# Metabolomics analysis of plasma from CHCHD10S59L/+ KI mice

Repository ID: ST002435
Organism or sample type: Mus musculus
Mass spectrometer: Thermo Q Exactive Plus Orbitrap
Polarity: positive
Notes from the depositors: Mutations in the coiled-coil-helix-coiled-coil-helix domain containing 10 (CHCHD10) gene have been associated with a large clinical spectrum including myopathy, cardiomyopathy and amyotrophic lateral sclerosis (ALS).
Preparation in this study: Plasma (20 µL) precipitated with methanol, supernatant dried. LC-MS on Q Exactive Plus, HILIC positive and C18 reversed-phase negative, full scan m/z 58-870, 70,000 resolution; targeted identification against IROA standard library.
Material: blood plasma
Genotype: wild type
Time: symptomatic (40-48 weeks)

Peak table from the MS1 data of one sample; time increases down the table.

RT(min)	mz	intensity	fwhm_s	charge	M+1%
6.50	86.061	5.7e5	15	-	-
6.52	449.373	4.5e5	3	1	30
6.52	427.391	2.6e5	3	1	28
6.52	545.444	2.6e5	5	1	36
6.54	74.061	4.7e5	3	-	-
6.55	312.042	8.2e5	6	1	12
6.55	215.176	2.6e5	5	1	13
6.55	115.087	2.7e5	4	-	-
6.56	82.946	2.7e5	12	-	-
6.56	80.949	7.8e5	14	-	-
6.56	364.123	6.4e5	1	1	11
6.57	314.281	3.2e5	3	1	17
6.59	185.165	1.4e6	3	1	11
6.59	273.218	2.7e5	4	-	-
6.60	230.064	3.9e5	6	1	7
6.60	116.108	3.2e5	2	-	-
6.61	246.207	1.1e6	3	1	14
6.61	194.118	3.7e5	10	-	-
6.62	234.111	3.6e5	20	1	14
6.62	579.429	2.5e5	3	1	41
6.63	158.964	2.8e5	4	-	-
6.64	86.061	5.6e5	6	-	-
6.64	112.076	4.9e5	8	-	-
6.64	116.108	1.1e6	3	1	8
6.64	545.444	2.7e5	4	1	38
6.67	172.095	1.0e6	7	1	10
6.67	339.249	2.6e5	8	-	-
6.67	74.097	1.4e6	37	-	-
6.67	112.076	5.2e5	8	-	-
6.68	86.061	5.0e5	1	-	-
6.68	360.227	4.9e5	5	1	19
6.68	347.232	2.5e5	6	1	21
6.68	249.161	3.5e5	4	-	-
6.68	170.118	2.8e5	14	-	-
6.69	338.245	1.4e6	7	-	-
6.69	210.111	2.9e5	3	-	-
6.69	86.061	5.4e5	9	-	-
6.70	226.046	2.1e6	3	1	11
6.70	421.342	7.4e5	3	1	24
6.70	362.021	2.9e5	4	1	12
6.70	399.360	3.8e5	3	1	25
6.71	100.113	2.6e5	37	-	-
6.71	72.082	1.1e6	35	-	-
6.72	119.050	8.9e5	4	1	10
6.72	147.044	5.2e5	5	1	13
6.72	118.066	2.6e5	5	-	-
6.72	123.045	1.0e6	5	1	7
6.72	437.316	4.6e5	2	1	29
6.72	95.050	2.5e5	4	-	-
6.73	242.020	7.5e5	2	1	10
6.73	96.923	2.6e5	2	-	-
6.73	74.061	4.2e5	20	-	-
6.74	376.201	6.2e5	3	1	19
6.74	264.845	2.6e5	2	-	-
6.74	257.994	1.4e6	3	1	11
6.77	526.295	4.2e5	5	-	-
6.77	123.928	6.4e5	1	-	-
6.78	564.250	2.6e5	4	-	-
6.79	83.061	7.9e5	2	-	-
6.80	274.874	2.1e6	13	1	5
6.80	210.883	9.3e5	7	-	-
6.80	714.654	6.0e5	6	-	-
6.80	188.069	4.8e5	9	-	-
6.80	528.757	4.2e5	10	-	-
6.80	462.767	1.1e6	6	-	-
6.80	208.014	1.0e6	6	1	9
6.80	280.819	7.1e5	11	-	-
6.80	216.064	7.1e5	8	-	-
6.80	109.917	2.8e5	4	-	-
6.81	796.617	1.8e6	6	-	-
6.81	376.808	1.5e6	6	1	5
6.81	548.727	2.8e5	5	-	-
6.81	83.061	8.5e5	3	-	-
6.81	363.206	3.1e5	1	-	-
6.81	534.702	2.8e5	11	-	-
6.81	375.813	2.6e5	6	-	-
6.82	291.851	1.9e6	7	-	-
6.82	294.844	1.7e6	6	-	-
6.82	630.691	6.1e5	6	1	12
6.82	378.806	2.5e5	6	-	-
6.82	543.736	1.2e6	6	-	-
6.82	798.616	5.8e5	6	-	-
6.82	79.991	4.5e5	5	-	-
6.83	502.294	3.6e5	5	-	-
6.84	526.759	9.9e5	10	-	-
6.84	442.797	8.8e5	12	1	7
6.84	358.836	5.0e5	12	-	-
6.84	79.991	2.8e5	4	-	-
6.84	122.961	2.6e5	6	-	-
6.84	540.250	2.7e5	4	-	-
6.85	123.928	8.0e5	2	-	-
6.85	282.817	4.5e5	11	-	-
6.85	694.683	3.5e5	9	-	-
6.85	448.743	3.2e5	10	-	-
6.85	190.912	5.3e5	14	-	-
6.85	610.721	4.2e5	9	-	-
6.85	532.704	3.6e5	10	-	-
6.86	276.872	5.1e5	13	-	-
6.86	86.061	4.8e5	2	-	-
6.87	86.097	1.0e6	2	-	-
6.87	122.911	4.8e5	3	-	-
6.89	804.533	3.1e5	3	1	58
6.89	482.326	4.6e5	4	-	-
6.89	818.609	3.4e5	3	1	47
6.90	824.620	6.2e5	3	1	45
6.90	766.578	4.7e5	3	-	-
6.90	114.032	1.0e6	3	-	-
6.90	114.893	6.1e5	10	-	-
6.90	831.577	4.5e5	3	-	-
6.91	409.284	8.6e5	3	1	28
6.92	480.310	6.5e5	4	1	27
6.92	112.896	2.1e6	12	-	-
6.92	83.061	1.0e6	7	-	-
6.92	830.573	8.6e5	3	-	-
6.92	371.328	4.2e5	3	1	20
6.92	363.206	4.1e5	1	-	-
6.93	338.245	1.7e6	4	1	20
6.93	376.201	1.3e6	4	1	22
6.93	114.032	8.6e5	4	-	-
6.93	86.097	5.1e5	4	-	-
6.93	61.041	5.1e5	3	-	-
6.93	225.971	1.6e6	5	1	7
6.93	98.985	4.8e5	2	-	-
6.94	151.144	2.0e6	4	1	8
6.94	133.032	1.1e6	5	-	-
6.94	820.588	1.0e6	3	1	56
6.94	838.635	4.2e5	5	-	-
6.94	104.054	7.7e5	5	-	-
6.94	837.621	6.0e5	6	-	-
6.94	797.627	3.8e5	3	-	-
6.95	794.609	2.1e6	3	1	52
6.95	98.985	5.1e5	1	-	-
6.95	814.624	4.2e5	2	-	-
6.96	842.666	2.8e5	5	-	-
6.97	792.593	1.2e6	3	1	53
6.97	516.250	3.0e5	4	1	38
6.98	478.294	1.7e6	4	-	-
6.98	828.554	6.1e5	2	1	50
6.98	834.545	4.1e5	3	1	51
6.98	102.056	2.6e5	9	-	-
6.98	83.061	1.0e6	3	-	-
6.98	86.061	5.8e5	9	-	-
6.98	61.041	5.2e5	2	-	-
6.99	840.650	4.5e5	5	1	66
6.99	826.635	3.6e5	2	-	-
6.99	794.571	3.3e5	4	1	58
6.99	804.556	2.0e6	5	1	52
6.99	479.298	4.9e5	4	-	-
7.00	74.097	5.6e5	8	-	-
7.01	122.097	1.4e6	3	-	-
7.01	125.000	6.7e5	5	-	-
7.01	60.045	3.5e5	27	-	-
7.01	144.139	2.6e5	7	-	-
7.02	492.250	3.5e5	4	1	28
7.02	454.294	2.1e6	4	1	27
7.02	83.061	9.5e5	3	-	-
7.02	125.000	9.3e5	3	-	-
7.02	98.985	7.9e5	4	-	-
7.02	826.598	5.3e5	5	1	64
7.02	792.556	4.2e5	3	1	61
7.02	847.549	3.2e5	3	-	-
7.02	769.597	1.4e6	3	1	32
7.03	122.097	1.4e6	2	-	-
7.03	263.097	4.1e5	4	-	-
7.03	260.186	3.3e5	5	-	-
7.03	264.845	3.2e5	11	-	-
7.04	850.575	1.9e6	4	1	51
7.04	98.985	5.7e5	2	-	-
7.04	852.590	8.9e5	4	1	49
7.05	818.513	1.8e6	3	1	46
7.05	237.088	6.3e5	6	-	-
7.06	118.087	2.1e6	4	-	-
7.06	106.087	1.8e6	228	-	-
7.06	74.097	5.2e5	3	-	-
7.06	768.557	4.8e5	3	-	-
7.06	744.592	3.0e5	3	1	43
7.06	778.542	3.0e5	3	1	46
7.07	834.588	2.1e6	5	1	51
7.07	838.576	1.7e6	3	1	46
7.07	742.578	6.8e5	3	1	42
7.07	769.560	2.6e5	2	-	-
7.08	798.603	1.7e6	4	1	52
7.08	832.572	6.5e5	5	1	48
7.09	122.097	1.4e6	7	-	-
7.09	173.092	3.2e5	9	-	-
7.10	827.575	1.4e6	5	1	37
7.10	144.066	1.3e6	18	-	-
7.11	217.108	3.0e5	7	-	-
7.12	88.076	9.3e5	2	-	-
7.12	798.567	9.2e5	4	1	58
7.12	787.174	4.4e5	4	-	-
7.12	98.985	2.2e6	4	-	-
7.12	106.087	1.4e6	2	-	-
7.12	771.612	4.4e5	3	-	-
7.12	58.066	2.7e5	4	-	-
7.13	786.016	4.3e5	3	-	-
7.13	770.609	1.0e6	3	-	-
7.13	170.118	5.8e5	5	-	-
7.14	162.076	1.4e6	31	-	-
7.14	830.627	2.9e5	3	-	-
7.15	118.087	2.1e6	5	-	-
7.15	820.526	1.8e6	3	1	54
7.15	381.253	6.3e5	3	-	-
7.15	815.565	4.9e5	3	-	-
7.15	344.300	4.3e5	3	-	-
7.15	804.552	4.3e5	3	1	51
7.15	158.154	3.7e5	3	-	-
7.15	151.116	7.8e5	24	-	-
7.15	240.233	4.9e5	3	-	-
7.15	282.280	3.3e5	5	-	-
7.16	810.580	5.2e5	2	-	-
7.16	343.297	1.9e6	3	-	-
7.16	810.544	1.5e6	2	1	48
7.16	794.512	1.1e6	3	1	45
7.16	204.087	2.6e5	9	-	-
7.17	809.575	1.6e6	2	-	-
7.17	88.076	9.5e5	7	-	-
7.17	830.556	4.9e5	3	-	-
7.17	794.570	3.2e5	3	-	-
7.17	844.608	5.6e5	7	-	-
7.17	829.617	3.5e5	9	-	-
7.18	215.085	3.6e5	8	-	-
7.19	61.041	5.7e5	12	-	-
7.19	155.107	2.8e5	13	-	-
7.19	760.044	2.7e5	3	-	-
7.20	86.061	5.4e5	5	-	-
7.20	171.150	5.3e5	14	-	-
7.20	764.602	9.9e5	6	-	-
7.20	104.108	4.1e5	5	-	-
7.21	391.285	4.3e5	2	-	-
7.21	758.038	4.0e5	4	-	-
7.21	166.063	3.8e5	5	-	-
7.21	112.076	5.9e5	52	-	-
7.21	761.141	4.2e5	4	-	-
7.22	759.120	9.2e5	3	1	45
7.22	857.577	5.0e5	3	-	-
7.22	58.065	5.0e5	4	-	-
7.22	144.066	1.9e6	28	-	-
7.22	185.077	9.1e5	5	-	-
7.22	177.096	3.8e5	3	-	-
7.23	149.101	1.0e6	30	-	-
7.23	172.134	5.9e5	11	-	-
7.23	132.102	1.7e6	6	-	-
7.23	828.614	7.0e5	8	-	-
7.23	192.069	4.5e5	7	-	-
7.23	759.014	4.0e5	3	-	-
7.23	158.118	4.0e5	9	-	-
7.23	825.586	3.9e5	5	-	-
7.24	122.097	1.3e6	4	-	-
7.24	820.551	1.1e6	3	1	33
7.24	827.601	6.9e5	4	-	-
7.24	758.009	5.0e5	3	-	-
7.24	282.280	3.4e5	2	-	-
7.24	784.527	3.3e5	4	-	-
7.24	160.061	3.0e5	6	-	-
7.24	106.087	1.6e6	5	-	-
7.24	114.092	7.3e5	44	-	-
7.24	678.473	3.1e5	2	-	-
7.25	814.599	1.5e6	2	1	46
7.25	830.593	1.4e6	3	1	48
7.25	826.599	1.3e6	3	-	-
7.25	856.573	9.3e5	3	-	-
7.25	824.583	6.9e5	4	-	-
7.25	718.577	4.8e5	6	1	41
7.25	840.579	3.4e5	4	-	-
7.25	742.577	2.8e5	2	-	-
7.25	842.594	7.6e5	6	1	70
7.26	832.572	8.7e5	5	1	45
7.26	782.513	5.4e5	2	1	39
7.26	74.061	4.1e5	30	-	-
7.27	83.061	1.1e6	5	-	-
7.27	72.082	5.0e5	3	-	-
7.27	838.564	5.0e5	2	-	-
7.27	834.587	3.7e5	3	1	43
7.27	770.512	1.9e6	3	1	45
7.27	823.570	5.1e5	6	-	-
7.28	836.519	5.9e5	5	1	50
7.28	112.896	5.5e5	8	-	-
7.28	122.925	4.4e5	9	-	-
7.28	854.533	1.7e6	4	1	48
7.28	754.540	3.4e5	5	1	51
7.28	355.203	3.9e5	3	-	-
7.29	400.795	9.4e5	4	-	-
7.29	60.045	3.9e5	6	-	-
7.29	822.566	1.1e6	5	-	-
7.29	98.985	6.1e5	3	-	-
7.30	838.535	1.9e6	4	1	48
7.30	83.061	9.9e5	3	-	-
7.30	125.000	5.5e5	2	-	-
7.31	730.541	2.1e6	4	1	40
7.31	772.525	1.3e6	3	1	47
7.31	401.297	4.2e5	4	2	39
7.32	858.588	5.4e5	3	1	51
7.32	61.041	4.6e5	3	-	-
7.32	852.515	4.1e5	7	-	-
7.32	72.082	4.2e5	3	-	-
7.32	132.102	1.5e6	5	-	-
7.32	720.593	1.2e6	3	1	37
7.32	718.541	2.6e5	2	1	42
7.33	812.547	1.9e6	4	1	51
7.33	74.097	4.0e5	1	-	-
7.33	83.061	1.1e6	3	-	-
7.33	98.985	4.0e5	2	-	-
7.33	866.497	2.6e5	3	1	65
7.34	784.551	3.6e5	5	1	57
7.34	399.787	3.6e5	5	-	-
7.34	802.562	1.7e6	3	1	46
7.35	786.567	1.5e6	4	1	50
7.35	720.556	7.6e5	3	1	45
7.35	784.588	1.2e6	6	-	-
7.35	138.055	5.9e5	4	1	10
7.35	650.441	4.2e5	3	1	35
7.35	413.803	3.5e5	3	2	59
7.35	839.566	2.6e5	3	-	-
7.36	391.789	6.8e5	8	2	52
7.36	704.525	2.9e5	5	-	-
7.36	324.229	2.6e5	4	1	24
7.37	125.000	4.9e5	2	-	-
7.37	811.536	2.8e5	2	-	-
7.37	88.076	1.1e6	9	-	-
7.37	83.061	1.1e6	2	-	-
7.37	802.525	1.0e6	5	1	39
7.37	120.102	4.1e5	6	-	-
7.37	390.782	3.0e5	5	-	-
7.38	706.541	1.8e6	3	1	39
7.38	806.556	8.9e5	5	1	38
7.38	829.507	3.1e5	5	1	31
7.38	394.777	3.3e5	6	-	-
7.39	132.102	1.9e6	2	1	10
7.39	61.041	4.2e5	2	-	-
7.39	688.457	3.7e5	3	-	-
7.40	811.506	2.1e6	4	-	-
7.40	828.505	1.2e6	5	-	-
7.40	795.537	8.3e5	4	-	-
7.40	125.000	5.4e5	2	-	-
7.40	84.912	2.9e5	2	-	-
7.41	132.102	2.0e6	2	1	9
7.41	61.041	4.6e5	5	-	-
7.41	794.534	1.7e6	4	-	-
7.41	88.076	1.1e6	1	-	-
7.41	98.985	5.1e5	3	-	-
7.41	72.082	3.8e5	2	-	-
7.42	386.779	1.6e6	4	2	52
7.42	838.565	5.2e5	6	-	-
7.42	98.985	5.2e5	8	-	-
7.42	748.551	2.9e5	4	1	43
7.43	172.095	5.7e5	4	-	-
7.44	844.610	4.6e5	5	-	-
7.44	786.603	1.6e6	2	1	48
7.44	72.082	4.4e5	2	-	-
7.45	84.912	9.3e5	5	-	-
7.45	86.909	4.2e5	4	-	-
7.45	758.535	6.8e5	4	1	43
7.45	74.097	5.4e5	5	-	-
7.45	774.534	4.9e5	2	-	-
7.45	832.609	4.8e5	4	1	53
7.45	115.087	3.1e5	4	-	-
7.46	810.531	1.5e6	2	1	44
7.46	385.771	4.3e5	5	2	43
7.46	125.000	3.6e5	2	-	-
7.46	842.594	3.3e5	6	-	-
7.46	296.259	3.2e5	3	-	-
7.46	415.290	2.6e5	2	-	-
7.46	418.815	2.6e5	6	-	-
7.46	756.556	2.0e6	5	1	45
7.46	325.249	3.6e5	3	-	-
7.46	363.206	3.0e5	2	-	-
7.47	813.522	8.3e5	3	1	36
7.47	112.896	7.2e5	4	-	-
7.47	752.489	3.2e5	3	1	38
7.48	812.516	1.8e6	9	-	-
7.49	74.097	5.6e5	2	-	-
7.49	824.485	3.3e5	7	1	55
7.49	746.535	5.9e5	4	1	50
7.49	400.795	4.8e5	5	-	-
7.50	134.118	2.6e5	6	-	-
7.50	61.041	4.3e5	3	-	-
7.51	246.171	1.4e6	5	1	14
7.51	856.546	8.7e5	5	1	54
7.51	418.314	4.5e5	6	1	26
7.52	777.586	1.2e6	7	1	25
7.52	840.578	7.1e5	7	1	43
7.52	760.517	3.2e5	4	1	34
7.53	820.539	6.7e5	4	1	51
7.54	321.218	5.9e5	6	1	23
7.54	61.041	4.2e5	2	-	-
7.54	100.076	4.1e5	48	-	-
7.54	854.532	2.7e5	4	-	-
7.54	273.218	7.5e5	6	1	21
7.55	73.085	1.0e6	5	-	-
7.55	748.515	5.9e5	3	1	50
7.55	805.581	4.3e5	6	-	-
7.55	74.097	6.3e5	3	-	-
7.56	827.532	4.2e5	5	-	-
7.56	482.325	3.9e5	3	1	28
7.56	804.578	9.5e5	6	-	-
7.56	688.458	3.9e5	3	1	45
7.58	758.572	1.7e6	1	1	50
7.58	786.604	8.5e5	1	1	49
7.58	784.588	3.7e5	1	1	37
